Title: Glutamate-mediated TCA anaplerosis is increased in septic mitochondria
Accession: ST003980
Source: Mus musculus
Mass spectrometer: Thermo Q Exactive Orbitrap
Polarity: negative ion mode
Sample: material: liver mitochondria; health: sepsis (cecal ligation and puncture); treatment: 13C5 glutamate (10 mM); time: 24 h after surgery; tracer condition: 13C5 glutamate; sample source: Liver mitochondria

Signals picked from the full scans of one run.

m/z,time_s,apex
263.214,1660,2.1e5
295.203,1661,6.7e5
219.124,1661,4.8e5
143.072,1661,3.0e5
242.141,1661,3.9e5
239.127,1662,2.4e6
263.166,1662,4.5e5
321.130,1662,5.7e5
547.329,1663,6.4e5
282.208,1664,4.1e6
381.193,1664,1.8e6
169.087,1664,1.3e6
321.172,1665,5.8e5
408.311,1665,1.2e6
490.314,1665,3.1e5
311.170,1665,2.4e5
278.177,1666,9.6e5
197.098,1666,5.1e5
514.286,1667,8.1e5
349.250,1668,2.2e5
241.182,1668,3.5e5
251.166,1668,2.1e5
210.151,1669,4.5e6
299.235,1669,1.5e6
194.083,1669,3.5e5
360.240,1669,2.4e5
447.136,1669,1.6e6
211.135,1669,4.3e5
300.219,1669,4.2e5
359.235,1669,1.9e5
223.021,1670,2.0e6
365.268,1670,1.5e6
447.272,1670,3.6e5
169.124,1670,2.3e5
239.060,1671,1.9e5
324.292,1672,2.6e5
235.135,1673,1.7e6
227.214,1674,4.4e5
329.245,1675,3.9e5
473.329,1675,1.9e5
343.213,1675,2.3e5
270.208,1676,3.7e5
604.363,1676,3.3e5
344.245,1680,1.8e6
419.293,1680,4.7e5
366.272,1680,3.5e5
494.398,1680,2.7e5
320.201,1680,2.4e5
317.245,1681,5.2e5
257.224,1681,4.4e5
362.282,1681,2.1e5
467.351,1682,5.9e5
226.182,1683,2.8e5
298.203,1683,1.0e6
515.408,1683,4.9e5
488.409,1683,2.6e5
483.343,1684,1.7e6
126.129,1684,1.3e6
565.346,1684,5.8e5
461.361,1684,5.1e5
298.164,1684,4.0e5
531.403,1684,3.6e5
562.453,1684,3.3e5
514.449,1684,3.3e5
352.173,1684,2.8e5
315.155,1684,2.8e5
513.393,1684,2.2e5
394.184,1685,2.7e6
412.269,1685,3.9e5
284.185,1685,3.2e5
356.206,1685,2.8e5
434.176,1685,2.5e5
536.431,1685,3.1e5
325.149,1685,3.0e5
476.187,1685,2.4e5
626.428,1686,8.0e5
622.397,1686,2.4e5
555.356,1687,3.5e5
499.293,1687,2.5e5
477.249,1687,9.7e5
356.245,1687,2.9e5
458.241,1687,2.0e5
311.187,1687,2.0e5
431.222,1688,1.7e6
280.193,1688,8.5e5
531.334,1688,4.9e5
277.145,1689,6.1e5
349.239,1689,4.0e5
337.287,1690,2.4e6
206.156,1690,1.1e6
339.302,1690,7.7e5
290.177,1690,5.0e5
285.117,1690,3.2e5
284.224,1690,2.9e5
210.151,1690,4.5e6
315.266,1690,1.3e6
193.124,1690,6.4e5
365.246,1690,4.1e5
233.155,1690,2.5e5
87.045,1691,4.8e6
